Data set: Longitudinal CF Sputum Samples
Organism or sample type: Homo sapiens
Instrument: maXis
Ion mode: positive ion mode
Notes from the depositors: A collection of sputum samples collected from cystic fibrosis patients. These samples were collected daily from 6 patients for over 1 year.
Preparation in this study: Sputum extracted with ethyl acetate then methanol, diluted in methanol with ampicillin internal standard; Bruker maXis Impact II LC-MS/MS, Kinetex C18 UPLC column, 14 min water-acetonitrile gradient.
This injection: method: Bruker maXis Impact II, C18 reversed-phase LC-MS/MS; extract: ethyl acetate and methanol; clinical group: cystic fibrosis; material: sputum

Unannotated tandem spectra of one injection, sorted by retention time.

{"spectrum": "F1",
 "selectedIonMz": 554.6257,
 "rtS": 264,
 "MZ": [120.0813, 165.1004, 185.0553, 201.1229, 202.0824, 230.0768, 248.1387, 259.1076, 276.1329, 277.1342, 279.1691, 343.1603, 389.2187, 517.3085],
 "i": [30.91, 18.75, 4.87, 5.36, 8.20, 21.18, 5.46, 9.80, 100.00, 13.96, 12.30, 7.15, 15.54, 4.97]}

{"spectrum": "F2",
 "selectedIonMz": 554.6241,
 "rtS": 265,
 "MZ": [120.0809, 165.1041, 202.0818, 230.0775, 259.1083, 276.1347, 277.1358, 279.1692, 281.1127, 343.1604, 389.2191, 446.2709, 517.3071, 522.3043],
 "i": [40.94, 14.05, 29.66, 74.37, 19.89, 100.00, 16.10, 14.16, 8.90, 17.08, 24.22, 15.34, 16.82, 13.12]}

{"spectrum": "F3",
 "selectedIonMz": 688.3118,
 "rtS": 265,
 "MZ": [104.0533, 159.0913, 160.0939, 240.0963, 290.1313, 301.1535, 318.1270, 318.1788, 319.1840, 343.1413, 371.1370, 529.2230, 557.2146, 558.2216],
 "i": [22.16, 100.00, 13.06, 45.41, 24.40, 44.04, 27.93, 32.84, 11.32, 12.32, 48.27, 24.12, 46.97, 11.84]}

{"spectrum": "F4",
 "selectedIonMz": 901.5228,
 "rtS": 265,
 "MZ": [415.2176, 416.2205, 427.2566, 487.3104, 500.3106, 510.2937, 528.3010, 529.3058, 641.3878, 642.3923, 657.3489, 770.4294, 771.4311, 901.5226],
 "i": [40.28, 11.76, 9.27, 9.69, 13.84, 10.91, 72.46, 27.47, 41.87, 18.36, 15.56, 49.39, 20.18, 100.00]}

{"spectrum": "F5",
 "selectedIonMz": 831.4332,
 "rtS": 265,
 "MZ": [120.0775, 229.1551, 487.2286, 583.2925, 584.2900, 585.3193, 600.3193, 601.3242, 615.3497, 729.3894, 827.9672, 828.4623, 829.4647, 831.4324],
 "i": [7.55, 5.25, 5.40, 7.75, 6.41, 6.83, 22.80, 10.43, 7.75, 7.42, 5.87, 14.69, 6.35, 100.00]}

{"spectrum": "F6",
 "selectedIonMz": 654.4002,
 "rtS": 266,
 "MZ": [166.0851, 167.0857, 201.1213, 213.1611, 229.1175, 229.1538, 342.2017, 343.2057, 344.1454, 413.2335, 434.2660, 441.2680, 443.2536, 539.2587],
 "i": [14.23, 12.46, 13.23, 19.42, 73.24, 13.51, 100.00, 23.28, 13.95, 14.61, 21.95, 32.42, 13.90, 25.49]}

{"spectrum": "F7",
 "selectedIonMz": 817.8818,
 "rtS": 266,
 "MZ": [120.0804, 166.0869, 185.0912, 187.1465, 215.1382, 244.1274, 342.2014, 536.2849, 813.8906, 814.0193, 814.3859, 815.3715, 815.4827, 817.8842],
 "i": [35.90, 15.38, 19.02, 31.02, 23.29, 10.97, 12.46, 11.29, 20.05, 11.29, 19.09, 20.64, 17.85, 100.00]}

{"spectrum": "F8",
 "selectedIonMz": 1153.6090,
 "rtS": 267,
 "MZ": [215.1376, 279.1322, 280.1373, 557.2900, 730.3883, 835.4359, 846.4238, 876.4567, 901.4581, 1079.6571, 1148.5190, 1149.6017, 1150.6119, 1153.6031],
 "i": [9.36, 100.00, 24.38, 9.67, 8.83, 18.35, 12.23, 9.36, 9.91, 10.14, 11.15, 10.45, 9.21, 24.93]}

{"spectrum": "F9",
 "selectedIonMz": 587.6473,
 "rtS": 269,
 "MZ": [186.1233, 197.0892, 201.1259, 214.1203, 229.1160, 229.1524, 230.0783, 263.1331, 276.1336, 329.1437, 343.1572, 397.2088, 517.3113, 587.6409],
 "i": [28.56, 25.83, 28.64, 81.20, 38.57, 65.04, 47.02, 27.54, 44.14, 100.00, 24.41, 37.16, 39.60, 61.82]}

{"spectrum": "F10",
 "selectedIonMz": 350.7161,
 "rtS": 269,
 "MZ": [86.0986, 114.0367, 131.1160, 141.1017, 160.0416, 162.0369, 173.0908, 201.0844, 201.1223, 202.1277, 229.1156, 242.1502, 342.2069, 343.1939],
 "i": [9.04, 14.23, 6.59, 6.12, 11.90, 5.25, 8.00, 7.48, 100.00, 4.90, 46.97, 12.52, 8.49, 4.87]}

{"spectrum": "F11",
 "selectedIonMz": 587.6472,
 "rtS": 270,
 "MZ": [120.0786, 201.1212, 214.1207, 215.1260, 229.1567, 230.0744, 245.1328, 263.1375, 329.1439, 342.2044, 343.1610, 397.2051, 398.2065, 517.3092],
 "i": [28.74, 44.73, 54.39, 39.31, 51.17, 48.24, 25.73, 58.50, 100.00, 44.92, 30.76, 48.54, 25.54, 44.63]}

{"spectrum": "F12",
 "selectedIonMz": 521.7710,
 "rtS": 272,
 "MZ": [120.0797, 201.1252, 215.1331, 217.1349, 233.1674, 245.1319, 249.1213, 263.1373, 267.1302, 279.1724, 417.2597, 418.2708, 512.7640, 513.2689],
 "i": [100.00, 11.49, 8.18, 19.41, 8.33, 19.21, 14.48, 60.45, 14.53, 12.63, 14.25, 8.84, 22.61, 18.13]}

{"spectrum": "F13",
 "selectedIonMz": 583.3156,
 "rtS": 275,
 "MZ": [159.0944, 173.1260, 201.1174, 219.1458, 229.1534, 243.1690, 245.1058, 269.1575, 302.1134, 304.1693, 307.1565, 328.2295, 469.1507, 519.2725],
 "i": [58.81, 35.53, 51.05, 43.95, 100.00, 39.50, 31.23, 30.57, 33.88, 62.79, 29.41, 33.04, 47.76, 33.22]}

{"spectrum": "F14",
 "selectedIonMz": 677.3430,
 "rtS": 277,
 "MZ": [120.0798, 174.0867, 202.0825, 247.1434, 288.2030, 331.1416, 349.1503, 350.1519, 417.2440, 448.2172, 564.3130, 668.8414, 669.3320, 677.3421],
 "i": [58.64, 35.60, 48.46, 14.23, 15.43, 25.56, 100.00, 15.27, 17.91, 26.29, 52.44, 22.64, 14.86, 78.12]}

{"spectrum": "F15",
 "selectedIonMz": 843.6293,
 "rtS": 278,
 "MZ": [120.0814, 159.0916, 276.1258, 280.1733, 389.2192, 440.2199, 623.3886, 703.8584, 759.9078, 833.9405, 841.4135, 841.4667, 841.9079, 843.6289],
 "i": [21.66, 34.74, 23.16, 24.56, 33.50, 30.61, 20.39, 23.55, 39.29, 22.79, 22.16, 41.18, 27.07, 100.00]}

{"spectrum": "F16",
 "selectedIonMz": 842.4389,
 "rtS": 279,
 "MZ": [276.1351, 277.1322, 279.1690, 477.2319, 539.2769, 576.3030, 703.3575, 723.3792, 746.4105, 759.9104, 760.4085, 838.4374, 840.4508, 842.4409],
 "i": [10.55, 6.82, 15.78, 7.56, 9.94, 23.84, 8.86, 13.77, 6.08, 13.81, 12.66, 7.05, 8.59, 100.00]}

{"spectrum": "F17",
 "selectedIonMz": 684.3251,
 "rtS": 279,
 "MZ": [110.0698, 129.0993, 157.0568, 189.0864, 203.0634, 215.1393, 229.1149, 229.1526, 247.1098, 248.1093, 263.1419, 332.1083, 342.2008, 684.3171],
 "i": [10.17, 14.16, 9.09, 9.34, 16.58, 12.13, 12.49, 6.37, 100.00, 9.99, 11.33, 14.88, 9.45, 6.59]}

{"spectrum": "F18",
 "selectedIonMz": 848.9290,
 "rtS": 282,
 "MZ": [132.1020, 187.1076, 189.1204, 300.1929, 703.3632, 773.8813, 774.1401, 774.3894, 774.6473, 774.8855, 802.1513, 807.9932, 844.9140, 848.9402],
 "i": [28.12, 100.00, 24.11, 81.79, 19.02, 28.76, 35.35, 31.79, 27.22, 23.22, 20.18, 22.06, 22.50, 48.56]}

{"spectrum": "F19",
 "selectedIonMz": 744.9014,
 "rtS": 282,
 "MZ": [246.0919, 288.2012, 333.1225, 417.2418, 564.3115, 677.3290, 734.3448, 734.8541, 742.5518, 742.7651, 742.8634, 742.9671, 743.0240, 743.3650],
 "i": [17.46, 7.56, 21.45, 7.98, 20.00, 8.01, 11.38, 7.62, 10.98, 23.28, 100.00, 15.06, 7.79, 80.18]}

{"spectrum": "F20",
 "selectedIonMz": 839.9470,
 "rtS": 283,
 "MZ": [187.0681, 215.1374, 276.1197, 349.1456, 381.1779, 412.2185, 440.2110, 539.2809, 570.8153, 571.3197, 704.3435, 797.4127, 836.4093, 839.9450],
 "i": [16.52, 17.11, 25.63, 21.59, 21.75, 17.93, 45.14, 100.00, 18.24, 15.54, 16.52, 15.84, 20.70, 54.35]}

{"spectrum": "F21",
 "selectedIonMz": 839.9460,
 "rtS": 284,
 "MZ": [349.1512, 381.1728, 412.2129, 440.2129, 441.2162, 511.2846, 539.2817, 540.2837, 703.8636, 756.9044, 757.3978, 830.9393, 831.4385, 839.9437],
 "i": [14.70, 25.44, 40.41, 62.45, 16.49, 24.37, 100.00, 25.90, 16.22, 16.03, 24.11, 20.07, 18.21, 59.67]}

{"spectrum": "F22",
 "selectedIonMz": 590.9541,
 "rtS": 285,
 "MZ": [120.0786, 174.0898, 177.0883, 202.0803, 212.1030, 229.1196, 325.1873, 331.1403, 342.2014, 349.1491, 441.2727, 442.2669, 443.2637, 509.2760],
 "i": [23.75, 35.89, 35.82, 50.88, 47.68, 49.90, 36.06, 25.73, 100.00, 72.41, 45.73, 82.67, 22.05, 25.39]}

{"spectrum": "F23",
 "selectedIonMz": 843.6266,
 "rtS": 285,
 "MZ": [381.1804, 440.2143, 441.2243, 477.2491, 539.2779, 540.2893, 668.3374, 757.3987, 796.8980, 839.9432, 840.4560, 841.4108, 841.9176, 843.6203],
 "i": [22.28, 46.36, 17.58, 17.50, 59.72, 25.00, 19.85, 21.90, 30.15, 24.39, 38.11, 77.29, 100.00, 42.43]}

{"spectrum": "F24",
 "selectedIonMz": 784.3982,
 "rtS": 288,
 "MZ": [120.0831, 184.0749, 187.0735, 207.1113, 235.1088, 236.1141, 276.1226, 624.8209, 625.3203, 657.3562, 739.8657, 775.9029, 782.4892, 784.3914],
 "i": [25.12, 22.42, 16.42, 21.07, 14.47, 19.46, 22.17, 20.13, 24.02, 20.64, 15.91, 15.39, 28.93, 100.00]}

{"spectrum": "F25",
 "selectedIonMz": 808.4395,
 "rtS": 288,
 "MZ": [229.1545, 230.1586, 231.1568, 243.1716, 587.7919, 644.3344, 644.8326, 693.8624, 694.3638, 694.8599, 808.4483],
 "i": [100.00, 8.97, 5.96, 5.88, 5.62, 12.21, 4.95, 9.93, 7.48, 5.27, 18.95]}

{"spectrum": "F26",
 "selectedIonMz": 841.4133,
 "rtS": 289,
 "MZ": [187.0707, 202.0798, 276.1183, 347.1589, 349.1520, 448.2213, 460.2436, 703.8540, 704.3622, 745.3781, 796.8799, 797.3912, 797.8918, 841.4133],
 "i": [11.25, 12.36, 19.21, 17.00, 25.32, 12.96, 8.87, 8.99, 10.13, 7.47, 11.35, 13.64, 9.55, 100.00]}

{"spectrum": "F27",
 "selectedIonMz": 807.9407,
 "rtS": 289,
 "MZ": [229.1541, 230.1600, 344.1844, 427.2338, 635.7986, 644.3285, 644.8280, 644.8568, 693.8610, 694.3630, 694.8639, 734.5588, 805.4246, 807.9421],
 "i": [100.00, 18.68, 5.79, 7.56, 6.98, 19.87, 6.02, 6.29, 16.39, 11.11, 7.10, 6.33, 10.03, 20.75]}

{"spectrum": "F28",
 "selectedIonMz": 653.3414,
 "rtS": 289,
 "MZ": [201.1243, 229.1553, 231.1700, 242.1489, 279.1672, 359.1833, 372.1619, 411.2218, 428.2488, 442.2675, 485.2430, 543.3234, 571.3250, 622.3608],
 "i": [55.32, 75.05, 37.87, 39.06, 30.35, 35.99, 30.35, 30.57, 57.28, 100.00, 32.79, 29.25, 58.15, 36.74]}

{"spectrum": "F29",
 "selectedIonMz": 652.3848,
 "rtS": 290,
 "MZ": [150.0566, 159.0896, 212.1028, 228.1403, 229.1536, 243.1172, 246.0943, 325.1848, 359.1722, 372.1590, 442.2664, 472.2588, 571.3237, 622.3607],
 "i": [30.76, 32.81, 31.27, 30.15, 79.30, 30.25, 50.88, 31.35, 100.00, 55.42, 70.95, 69.48, 62.65, 29.03]}

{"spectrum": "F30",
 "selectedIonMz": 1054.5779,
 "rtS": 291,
 "MZ": [406.1923, 419.2251, 518.3002, 532.3246, 631.3777, 632.3819, 636.3620, 760.4247, 761.4260, 810.4029, 923.4824, 924.4937, 925.5025, 1054.5779],
 "i": [7.15, 12.23, 25.51, 6.37, 22.58, 10.72, 6.74, 48.90, 15.47, 6.70, 34.18, 24.90, 8.00, 100.00]}

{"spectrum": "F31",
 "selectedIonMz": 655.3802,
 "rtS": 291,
 "MZ": [212.1027, 229.1549, 246.0897, 359.1756, 440.2848, 442.2652, 443.2690, 444.2663, 458.2407, 472.2591, 473.2590, 509.2722, 543.3335, 571.3267],
 "i": [42.31, 23.23, 47.14, 98.29, 28.30, 100.00, 21.00, 23.80, 26.07, 68.31, 23.69, 24.77, 20.47, 52.69]}

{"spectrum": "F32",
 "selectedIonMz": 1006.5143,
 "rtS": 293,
 "MZ": [211.0984, 447.2208, 543.1702, 694.8118, 828.3665, 847.3725, 851.4336, 923.9701, 933.7328, 943.9849, 944.9948, 974.1607, 1004.8519, 1006.5162],
 "i": [9.77, 10.36, 9.09, 16.05, 9.43, 10.19, 10.19, 16.05, 10.36, 16.56, 14.70, 10.62, 16.56, 100.00]}

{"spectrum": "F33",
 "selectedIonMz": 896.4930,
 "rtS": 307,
 "MZ": [221.0738, 332.1492, 403.1909, 516.2827, 645.3284, 701.8735, 703.3907, 704.4041, 729.9033, 783.4050, 790.4207, 816.4908, 878.4283, 894.8773],
 "i": [29.30, 23.25, 30.49, 15.84, 15.56, 15.66, 100.00, 43.77, 17.58, 41.48, 19.41, 18.49, 16.03, 21.24]}

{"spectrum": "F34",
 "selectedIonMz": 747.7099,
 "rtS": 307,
 "MZ": [159.0777, 201.0662, 246.0905, 333.1190, 463.1722, 522.3049, 606.5467, 703.3770, 719.7286, 719.8939, 741.3788, 741.7082, 742.3599, 747.7097],
 "i": [15.47, 16.72, 34.18, 29.93, 15.25, 17.98, 16.49, 17.58, 28.66, 36.18, 18.03, 15.59, 24.40, 100.00]}

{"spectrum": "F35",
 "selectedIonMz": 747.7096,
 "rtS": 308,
 "MZ": [104.0532, 201.0686, 229.0640, 246.0892, 333.1242, 462.1723, 660.3578, 660.8554, 703.3727, 719.7081, 719.8969, 720.0495, 741.6997, 747.7048],
 "i": [12.20, 10.22, 10.10, 42.33, 26.66, 11.58, 15.94, 10.35, 19.41, 10.22, 11.79, 10.61, 16.00, 100.00]}

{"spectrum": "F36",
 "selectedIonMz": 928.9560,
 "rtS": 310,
 "MZ": [266.1674, 373.1871, 608.3303, 781.8883, 786.4185, 835.9448, 836.4623, 863.6621, 865.1044, 920.4490, 922.4674, 926.5079, 926.9832, 928.9570],
 "i": [6.11, 13.48, 6.76, 6.27, 7.15, 12.88, 6.55, 6.49, 6.44, 8.73, 7.64, 11.35, 9.06, 100.00]}

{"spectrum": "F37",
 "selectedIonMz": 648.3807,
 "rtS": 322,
 "MZ": [86.1001, 87.1011, 229.1531, 287.1666, 357.1779, 470.2630, 511.5152, 569.7721, 571.3591, 598.3489, 599.2703, 607.3308, 640.3483, 642.1309],
 "i": [7.47, 7.03, 100.00, 14.55, 9.36, 11.26, 6.80, 7.30, 9.36, 8.86, 7.36, 9.53, 7.08, 7.92]}

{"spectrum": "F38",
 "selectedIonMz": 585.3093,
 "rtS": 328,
 "MZ": [120.0809, 136.0741, 175.1201, 182.0815, 213.0838, 363.2190, 382.1870, 417.2609, 575.5808, 575.8292, 576.0701, 576.3381, 576.5804, 577.9478],
 "i": [45.58, 100.00, 41.21, 56.93, 21.26, 41.09, 21.67, 43.85, 28.00, 29.32, 31.84, 20.21, 22.19, 20.47]}

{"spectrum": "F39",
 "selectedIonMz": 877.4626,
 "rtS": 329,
 "MZ": [182.0829, 201.1233, 216.0980, 295.1647, 382.2010, 495.2796, 630.3206, 630.8276, 721.8801, 777.9158, 778.4250, 778.9199, 786.9222, 793.4483],
 "i": [34.84, 41.92, 51.61, 80.52, 38.89, 53.86, 61.47, 38.99, 47.73, 100.00, 87.50, 67.48, 47.41, 73.73]}

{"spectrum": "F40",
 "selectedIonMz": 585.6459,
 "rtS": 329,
 "MZ": [120.0823, 136.0742, 165.0557, 175.1180, 182.0795, 213.0884, 216.0980, 363.2241, 417.2645, 535.8112, 575.8223, 576.0668, 583.2516, 583.3229],
 "i": [100.00, 38.79, 28.17, 34.84, 33.18, 34.08, 45.00, 39.70, 63.33, 41.21, 65.14, 32.42, 27.27, 26.05]}

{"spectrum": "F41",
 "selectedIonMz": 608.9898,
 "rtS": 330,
 "MZ": [84.0792, 120.0847, 136.0765, 137.0797, 143.0841, 171.0722, 185.1262, 188.1057, 216.0977, 253.1177, 309.1301, 473.7410, 562.2652, 579.2759],
 "i": [12.26, 10.25, 100.00, 13.48, 18.35, 9.97, 15.55, 26.66, 15.62, 15.55, 10.53, 13.12, 10.75, 9.68]}

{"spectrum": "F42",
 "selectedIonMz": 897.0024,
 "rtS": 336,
 "MZ": [161.0909, 317.1790, 448.2189, 576.3259, 689.4122, 690.4000, 766.4368, 780.3896, 788.4689, 816.9590, 817.4712, 852.4847, 892.4588, 897.0029],
 "i": [12.37, 20.19, 20.79, 18.33, 17.07, 13.71, 14.98, 15.72, 27.56, 35.25, 31.67, 13.27, 27.64, 100.00]}

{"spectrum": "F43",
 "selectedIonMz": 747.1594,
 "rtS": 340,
 "MZ": [157.1059, 160.0856, 184.0723, 227.1708, 283.1251, 545.3336, 604.5367, 605.5508, 606.5521, 739.6686, 740.1544, 743.9047, 744.1705, 744.6624],
 "i": [11.74, 11.83, 42.60, 14.03, 26.29, 12.01, 17.88, 100.00, 38.99, 12.36, 13.06, 37.33, 34.62, 13.84]}

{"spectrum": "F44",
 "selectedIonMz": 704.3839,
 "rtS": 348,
 "MZ": [184.0727, 185.0763, 245.1296, 339.2876, 399.1925, 515.2874, 623.9961, 702.5572, 704.3799],
 "i": [100.00, 10.82, 9.22, 13.56, 4.19, 4.61, 4.97, 7.17, 13.77]}

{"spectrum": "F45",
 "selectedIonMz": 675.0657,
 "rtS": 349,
 "MZ": [184.0733, 185.0755, 186.0865, 207.0961, 227.0992, 265.1216, 340.1845, 427.2542, 457.2624, 477.7921, 632.1470, 632.7031],
 "i": [100.00, 15.89, 4.11, 5.03, 4.11, 4.50, 4.17, 4.45, 10.37, 4.25, 4.06, 4.97]}

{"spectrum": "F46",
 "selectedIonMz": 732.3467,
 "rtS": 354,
 "MZ": [86.0987, 104.0527, 229.1151, 269.1093, 337.2755, 339.2874, 340.2933, 362.1361, 392.2926, 425.2204, 512.2485, 589.5512, 605.2802, 659.3103],
 "i": [29.00, 23.96, 20.87, 31.13, 39.11, 100.00, 64.75, 19.90, 40.16, 19.90, 19.82, 41.21, 22.61, 41.28]}

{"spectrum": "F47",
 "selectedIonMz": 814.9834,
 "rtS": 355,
 "MZ": [184.0734, 185.0808, 204.0795, 274.0896, 292.1004, 366.1420, 627.5376, 629.5551, 630.5421, 630.6200, 750.2720, 812.5397, 812.6273, 812.6702],
 "i": [100.00, 13.54, 9.01, 18.84, 9.92, 20.25, 8.09, 18.97, 9.51, 10.42, 8.00, 11.29, 8.59, 8.18]}

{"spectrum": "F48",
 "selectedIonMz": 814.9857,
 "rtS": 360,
 "MZ": [168.0637, 184.0733, 185.0781, 204.0872, 207.9980, 274.0934, 292.1055, 366.1374, 627.5356, 629.5455, 631.5860, 632.5613, 811.6730, 812.6736],
 "i": [9.95, 100.00, 12.41, 13.66, 6.82, 14.44, 9.38, 9.25, 10.25, 26.56, 5.91, 6.38, 8.47, 7.05]}

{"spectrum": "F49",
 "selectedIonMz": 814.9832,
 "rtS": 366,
 "MZ": [184.0736, 185.0768, 204.0853, 274.0948, 292.1051, 366.1398, 437.2022, 453.1714, 629.5520, 630.6193, 631.5756, 811.6802, 812.5410, 812.6342],
 "i": [100.00, 7.37, 11.58, 13.55, 14.45, 14.54, 16.27, 10.75, 16.00, 12.60, 7.28, 7.55, 11.13, 8.00]}

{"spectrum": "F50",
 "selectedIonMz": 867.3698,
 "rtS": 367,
 "MZ": [437.1903, 453.1658, 454.1687, 455.1659, 605.5488],
 "i": [6.23, 100.00, 22.33, 11.70, 5.04]}

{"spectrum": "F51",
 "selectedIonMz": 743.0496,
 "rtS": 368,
 "MZ": [86.0954, 120.0863, 136.0810, 184.0714, 204.0824, 283.1262, 329.1595, 415.2079, 437.1925, 438.1903, 603.5416, 604.5349, 605.5453, 606.5579],
 "i": [18.60, 16.88, 17.53, 49.37, 17.24, 15.73, 13.57, 20.12, 86.91, 13.72, 37.94, 22.49, 100.00, 31.47]}

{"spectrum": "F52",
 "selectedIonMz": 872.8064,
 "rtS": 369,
 "MZ": [343.1992, 437.1927, 438.1920, 453.1656, 454.1692, 455.1691, 456.1699, 457.1993, 462.2467, 462.3424, 789.7569, 833.7941, 834.1213, 872.8099],
 "i": [50.98, 59.33, 28.30, 60.11, 38.38, 81.98, 29.08, 24.26, 19.48, 100.00, 22.92, 19.21, 21.64, 19.63]}

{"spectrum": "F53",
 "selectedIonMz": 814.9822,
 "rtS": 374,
 "MZ": [168.0648, 184.0732, 185.0757, 204.0875, 207.9979, 274.0928, 292.1003, 366.1375, 627.5350, 629.5497, 630.5497, 811.6603, 812.5403, 812.6675],
 "i": [9.00, 100.00, 5.76, 14.79, 11.27, 15.47, 9.99, 6.10, 9.74, 19.15, 6.26, 11.59, 8.44, 5.94]}

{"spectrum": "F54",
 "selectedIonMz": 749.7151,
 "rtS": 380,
 "MZ": [136.0755, 184.0723, 249.1593, 277.1536, 361.2728, 362.2741, 390.2735, 605.5485, 606.5472, 607.5511, 611.5388, 746.5784, 747.6005, 749.7211],
 "i": [22.78, 39.18, 40.77, 40.99, 46.85, 12.70, 12.07, 100.00, 57.18, 19.23, 19.62, 18.38, 10.80, 13.48]}

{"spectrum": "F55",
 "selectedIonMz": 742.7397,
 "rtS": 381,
 "MZ": [184.0731, 277.1595, 314.1602, 332.1529, 337.2752, 361.2752, 518.3089, 569.3077, 603.5339, 604.5279, 605.5466, 606.5514, 669.3609, 738.0542],
 "i": [25.17, 9.42, 17.82, 9.01, 10.63, 13.22, 10.63, 9.31, 36.82, 20.76, 100.00, 13.88, 8.86, 9.92]}

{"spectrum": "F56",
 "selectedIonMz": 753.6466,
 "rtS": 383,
 "MZ": [136.0766, 283.1268, 343.1899, 361.2700, 362.2757, 363.2874, 389.3080, 390.2742, 392.2933, 437.1940, 611.5342, 613.5558, 615.5772, 750.5350],
 "i": [34.81, 24.61, 23.91, 100.00, 33.69, 34.64, 15.43, 32.20, 21.52, 17.83, 33.84, 20.40, 24.67, 19.17]}

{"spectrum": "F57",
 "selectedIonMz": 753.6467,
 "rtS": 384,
 "MZ": [136.0762, 283.1269, 337.2767, 343.2004, 361.2738, 362.2770, 363.2900, 389.3083, 392.2950, 437.1973, 611.5366, 613.5547, 615.5712, 750.5453],
 "i": [64.21, 45.75, 19.91, 43.48, 100.00, 20.74, 33.35, 34.91, 27.27, 33.79, 41.99, 30.20, 21.18, 19.25]}

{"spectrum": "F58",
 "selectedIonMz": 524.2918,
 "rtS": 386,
 "MZ": [98.9843, 99.0443, 111.0859, 142.0457, 158.9937, 164.0070, 169.0625, 184.0717, 219.1699, 260.0485, 269.1006, 339.2894, 340.2906, 383.2519],
 "i": [11.79, 7.19, 6.42, 7.60, 9.77, 8.17, 6.49, 100.00, 7.26, 8.93, 6.63, 41.16, 15.08, 8.44]}

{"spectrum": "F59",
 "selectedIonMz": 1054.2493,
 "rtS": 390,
 "MZ": [358.1707, 359.1781, 471.2526, 502.2919, 542.3262, 549.2718, 584.3521, 942.9198, 996.8294, 1051.0471, 1054.2452],
 "i": [100.00, 24.79, 16.52, 4.91, 4.14, 4.54, 4.99, 4.14, 4.06, 4.06, 22.96]}

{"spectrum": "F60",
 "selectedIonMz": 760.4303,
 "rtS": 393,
 "MZ": [184.0732, 204.0847, 274.0927, 292.1041, 293.1080, 337.2732, 339.2886, 366.1385, 420.3170, 520.5120, 577.5191, 578.5233, 617.5798, 758.6013],
 "i": [100.00, 9.39, 27.54, 10.36, 8.20, 12.63, 16.02, 17.82, 7.62, 11.82, 13.09, 12.55, 11.59, 7.66]}

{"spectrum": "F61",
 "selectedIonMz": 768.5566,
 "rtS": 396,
 "MZ": [164.0062, 184.0725, 339.2967, 341.3055, 605.5494, 625.5200, 627.5310, 628.5358, 629.5500],
 "i": [4.94, 100.00, 6.49, 6.28, 5.02, 4.72, 21.50, 14.20, 9.23]}

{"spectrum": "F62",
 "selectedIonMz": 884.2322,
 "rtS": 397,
 "MZ": [184.0741, 283.0171, 341.3117, 358.1707, 469.2428, 556.5342, 603.5189, 604.5427, 605.5535, 606.5493, 625.5099, 627.5335, 628.5396, 629.5372],
 "i": [7.90, 10.47, 10.21, 21.25, 7.68, 10.39, 6.94, 9.82, 34.30, 10.57, 11.44, 100.00, 12.13, 8.12]}

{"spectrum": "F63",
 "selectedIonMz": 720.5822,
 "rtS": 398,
 "MZ": [91.0535, 184.0721, 185.0750, 203.1756, 361.2754, 540.4697, 577.5239, 720.5901],
 "i": [4.86, 100.00, 5.38, 4.02, 5.88, 10.10, 11.19, 4.86]}

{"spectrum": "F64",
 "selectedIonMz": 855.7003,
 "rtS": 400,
 "MZ": [184.0735, 201.1168, 204.0894, 247.1273, 375.1818, 376.1926, 518.3183, 577.5154, 590.3234, 852.6799, 853.0269, 853.4373, 853.6767, 855.7055],
 "i": [100.00, 8.57, 13.81, 8.86, 6.99, 8.16, 7.34, 9.33, 7.52, 20.86, 11.30, 9.44, 9.33, 35.55]}

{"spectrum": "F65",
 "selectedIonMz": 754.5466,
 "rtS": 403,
 "MZ": [184.0714, 260.1956, 268.2236, 337.2719, 339.2880, 361.2734, 362.2742, 363.2907, 382.2690, 437.1866, 467.3571, 495.3520, 611.5428, 754.5410],
 "i": [11.19, 6.92, 8.45, 14.05, 8.20, 18.54, 9.19, 10.16, 27.03, 7.75, 14.04, 10.26, 8.78, 100.00]}

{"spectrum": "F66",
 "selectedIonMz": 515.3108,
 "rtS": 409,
 "MZ": [104.1095, 123.0788, 127.1085, 140.0682, 177.0318, 179.1020, 181.0816, 281.1419, 313.2771, 339.2898, 415.3150, 459.2463, 467.2335, 513.2225],
 "i": [17.20, 7.24, 5.53, 6.09, 5.70, 5.31, 5.86, 5.64, 11.40, 7.52, 5.36, 100.00, 6.20, 5.53]}

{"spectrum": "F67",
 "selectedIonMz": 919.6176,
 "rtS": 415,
 "MZ": [339.2890, 340.2917, 397.2704, 419.2540, 422.3041, 423.3026, 440.3121, 441.3133, 462.2935, 480.3115, 481.3078, 482.3642, 504.3411, 655.5616],
 "i": [61.57, 14.45, 15.21, 11.29, 13.75, 8.33, 67.04, 17.24, 27.32, 100.00, 23.01, 12.34, 9.65, 8.24]}

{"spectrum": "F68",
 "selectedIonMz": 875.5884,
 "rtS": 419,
 "MZ": [136.0807, 142.0264, 184.0744, 266.2755, 395.2598, 420.2840, 438.2972, 439.2976, 480.3465, 485.2616, 502.3235, 504.3680, 544.3336, 545.3434],
 "i": [5.00, 6.03, 34.67, 8.65, 7.89, 11.33, 100.00, 17.92, 5.76, 5.90, 9.08, 5.07, 12.16, 7.35]}

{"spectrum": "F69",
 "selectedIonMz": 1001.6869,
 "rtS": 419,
 "MZ": [104.1087, 184.0730, 339.2949, 480.3419, 481.3456, 482.3622, 502.3158, 522.3528, 523.3593, 524.3690, 544.3419, 625.4586, 1001.6893],
 "i": [6.05, 13.35, 5.27, 62.60, 14.65, 10.16, 4.85, 100.00, 30.40, 4.99, 9.90, 4.71, 27.78]}

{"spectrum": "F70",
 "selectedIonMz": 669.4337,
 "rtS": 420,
 "MZ": [138.0530, 168.0636, 186.0766, 187.0777, 204.0870, 264.2675, 366.1423, 587.3308, 600.5992, 612.6130, 613.6042, 630.6161, 631.6184, 632.6124],
 "i": [100.00, 42.70, 24.04, 14.89, 37.50, 79.30, 46.63, 12.19, 12.83, 11.93, 14.53, 49.51, 17.22, 13.27]}

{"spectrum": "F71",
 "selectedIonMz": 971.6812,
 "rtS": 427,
 "MZ": [104.1075, 264.2662, 365.3041, 464.3130, 506.3203, 506.3555, 507.3568, 508.3751, 509.3766, 510.3681, 630.6172, 631.6151, 632.6378],
 "i": [4.48, 11.57, 5.81, 10.11, 7.64, 12.81, 5.70, 100.00, 31.23, 11.24, 21.18, 5.34, 4.79]}

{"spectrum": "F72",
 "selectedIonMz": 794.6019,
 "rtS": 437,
 "MZ": [184.0728, 185.0746, 605.5479, 606.5519, 607.5522, 608.5593, 655.5624, 794.6065],
 "i": [100.00, 8.20, 60.11, 39.82, 18.33, 5.75, 4.65, 9.60]}

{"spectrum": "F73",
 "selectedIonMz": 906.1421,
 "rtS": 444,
 "MZ": [159.1083, 184.0746, 283.0210, 341.3157, 471.2227, 490.3236, 625.5373, 627.5303, 628.5323, 629.5497, 630.5531, 631.5640, 903.7075, 906.1374],
 "i": [5.60, 18.15, 7.05, 7.00, 6.52, 5.94, 7.15, 100.00, 32.84, 31.10, 16.61, 8.59, 8.11, 16.76]}

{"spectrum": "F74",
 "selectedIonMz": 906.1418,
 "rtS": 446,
 "MZ": [184.0746, 341.2959, 366.1375, 464.3179, 482.3286, 483.3407, 504.3068, 627.5342, 628.5367, 629.5481, 630.5421, 631.5604, 836.3901, 906.1476],
 "i": [19.13, 11.57, 15.27, 11.65, 19.76, 9.77, 12.92, 100.00, 74.27, 55.42, 11.50, 20.00, 10.08, 36.84]}

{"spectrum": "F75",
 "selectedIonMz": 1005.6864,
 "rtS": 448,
 "MZ": [506.3552, 524.3694, 525.3712, 526.3706, 546.3558],
 "i": [4.39, 100.00, 31.84, 10.63, 7.30]}

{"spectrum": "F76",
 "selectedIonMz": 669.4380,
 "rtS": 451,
 "MZ": [138.0555, 168.0663, 186.0761, 204.0832, 211.1058, 264.2687, 274.0924, 366.1422, 367.1423, 434.2780, 560.5743, 612.5988, 630.6204, 631.6246],
 "i": [91.94, 67.63, 18.85, 37.62, 10.71, 100.00, 14.07, 21.68, 11.15, 10.97, 12.04, 17.43, 64.36, 14.43]}

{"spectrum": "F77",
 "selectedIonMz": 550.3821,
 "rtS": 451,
 "MZ": [124.9953, 157.1057, 163.0849, 184.0732, 185.0799, 259.1736, 293.2844, 295.1215, 313.2974, 367.3137, 487.2542, 488.2807, 547.3621, 550.3876],
 "i": [6.40, 6.45, 5.93, 100.00, 11.96, 7.24, 8.03, 6.56, 5.56, 10.07, 6.45, 9.18, 5.98, 7.56]}

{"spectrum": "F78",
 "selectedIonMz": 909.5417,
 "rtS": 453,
 "MZ": [86.0970, 159.0889, 184.0722, 283.0201, 284.0203, 628.5329, 629.5380, 630.5382, 631.5560, 649.5082, 906.4723, 906.7979, 907.1385, 909.5524],
 "i": [13.49, 12.60, 62.40, 100.00, 12.81, 19.31, 26.44, 21.23, 24.66, 28.34, 18.29, 19.73, 12.40, 57.37]}

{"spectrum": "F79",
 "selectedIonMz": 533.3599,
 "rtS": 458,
 "MZ": [104.1076, 121.1021, 138.0543, 144.0643, 204.0869, 264.2664, 265.2674, 282.2777, 393.3388, 473.2975, 474.3069, 502.4973, 520.4999, 521.5104],
 "i": [19.64, 9.17, 33.74, 10.99, 14.59, 27.39, 10.78, 8.80, 14.53, 100.00, 21.30, 8.07, 15.52, 14.64]}

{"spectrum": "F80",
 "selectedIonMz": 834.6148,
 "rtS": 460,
 "MZ": [184.0731, 361.2704, 446.3366, 466.3251, 474.3703, 533.3773, 575.4938, 577.5241, 578.5243, 653.5477, 830.7167, 831.5764, 831.6905, 832.6946],
 "i": [100.00, 38.72, 6.90, 14.03, 11.62, 8.10, 8.36, 21.86, 10.61, 6.41, 16.58, 8.06, 7.31, 6.49]}

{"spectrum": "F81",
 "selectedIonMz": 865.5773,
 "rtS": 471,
 "MZ": [121.1041, 137.1318, 184.0734, 264.2688, 265.2439, 520.5096, 521.5053, 522.5213, 603.5297, 604.5354, 605.5502, 606.5572, 607.5497, 844.6214],
 "i": [9.18, 7.18, 42.68, 9.32, 6.38, 9.83, 10.63, 11.55, 68.95, 39.94, 100.00, 43.24, 15.00, 9.92]}

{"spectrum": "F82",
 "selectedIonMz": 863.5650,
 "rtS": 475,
 "MZ": [184.0708, 264.2680, 502.4998, 504.5383, 520.5126, 521.5124, 601.5176, 602.5275, 603.5282, 604.5386, 605.5477, 606.5566, 844.6049, 845.6276],
 "i": [61.33, 24.99, 8.70, 11.72, 32.42, 7.54, 16.13, 12.82, 48.36, 30.98, 100.00, 35.45, 8.03, 11.00]}

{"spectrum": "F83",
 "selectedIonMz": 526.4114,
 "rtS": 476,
 "MZ": [102.0906, 104.1070, 115.0417, 123.1159, 184.0752, 255.2310, 272.2519, 312.2891, 313.2913, 314.2893, 338.3017, 341.3054, 526.4062],
 "i": [13.22, 8.90, 6.35, 11.38, 6.21, 50.29, 4.21, 100.00, 12.85, 6.38, 8.19, 6.67, 7.15]}

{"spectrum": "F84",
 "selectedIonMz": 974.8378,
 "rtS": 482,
 "MZ": [612.5985, 628.6074, 629.6114, 630.6138, 631.6162, 632.6303, 952.6997, 954.7303, 955.7408, 956.7321, 957.7428, 972.8328, 973.1857, 974.8447],
 "i": [10.38, 8.95, 21.92, 100.00, 52.59, 41.43, 10.11, 29.83, 13.62, 16.81, 8.51, 12.74, 18.90, 13.84]}

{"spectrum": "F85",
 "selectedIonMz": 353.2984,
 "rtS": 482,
 "MZ": [95.0867, 109.1010, 127.1143, 153.1251, 159.1140, 171.1088, 184.0715, 185.0754, 239.0904, 262.2483, 264.2693, 265.2721, 282.2767, 293.1697],
 "i": [11.12, 7.39, 10.59, 7.65, 8.18, 11.30, 100.00, 14.69, 10.77, 12.63, 16.72, 16.46, 7.56, 9.16]}

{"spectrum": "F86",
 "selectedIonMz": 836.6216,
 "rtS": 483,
 "MZ": [184.0726, 185.0753, 361.2695, 362.2725, 575.5062, 577.5185, 578.5120, 653.5513, 655.5651],
 "i": [100.00, 5.60, 12.41, 6.50, 5.17, 11.52, 6.34, 4.65, 5.41]}

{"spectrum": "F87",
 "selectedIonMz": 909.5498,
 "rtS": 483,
 "MZ": [184.0732, 185.0745, 242.1861, 283.0179, 341.3066, 409.2540, 628.5320, 629.5539, 630.5827, 649.5138, 650.5123, 651.5216, 774.0340, 906.7166],
 "i": [100.00, 19.49, 8.70, 98.49, 16.55, 8.49, 17.98, 40.14, 16.55, 22.16, 8.34, 9.06, 9.28, 14.25]}

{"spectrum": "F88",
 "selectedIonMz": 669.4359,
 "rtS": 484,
 "MZ": [138.0546, 144.0632, 168.0638, 169.0683, 186.0778, 204.0870, 264.2664, 366.1358, 409.2205, 612.6094, 613.6064, 630.6123, 631.6212, 667.3641],
 "i": [100.00, 9.04, 61.47, 10.86, 46.44, 66.50, 70.85, 48.80, 8.47, 15.83, 14.94, 44.36, 33.18, 9.04]}

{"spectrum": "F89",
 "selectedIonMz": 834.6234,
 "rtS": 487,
 "MZ": [184.0724, 185.0780, 361.2732, 577.5163, 831.7061],
 "i": [100.00, 10.20, 11.77, 10.07, 5.84]}

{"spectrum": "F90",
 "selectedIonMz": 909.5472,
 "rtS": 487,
 "MZ": [184.0721, 204.0878, 283.0167, 627.5348, 627.5823, 628.5338, 629.5437, 630.5466, 631.5544, 649.5285, 650.5364, 653.5418, 906.7374, 909.5450],
 "i": [92.48, 17.27, 100.00, 22.30, 8.47, 17.82, 20.58, 8.33, 10.46, 8.74, 8.40, 14.32, 15.34, 65.04]}

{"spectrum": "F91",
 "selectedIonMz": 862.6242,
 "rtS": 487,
 "MZ": [184.0731, 186.0806, 264.2712, 341.3061, 520.5105, 521.5182, 601.5140, 602.5159, 603.5305, 604.5323, 605.5488, 606.5563, 845.6020, 860.6356],
 "i": [94.38, 11.37, 30.66, 9.06, 35.16, 15.81, 13.49, 13.68, 100.00, 42.48, 82.96, 17.05, 9.00, 9.50]}
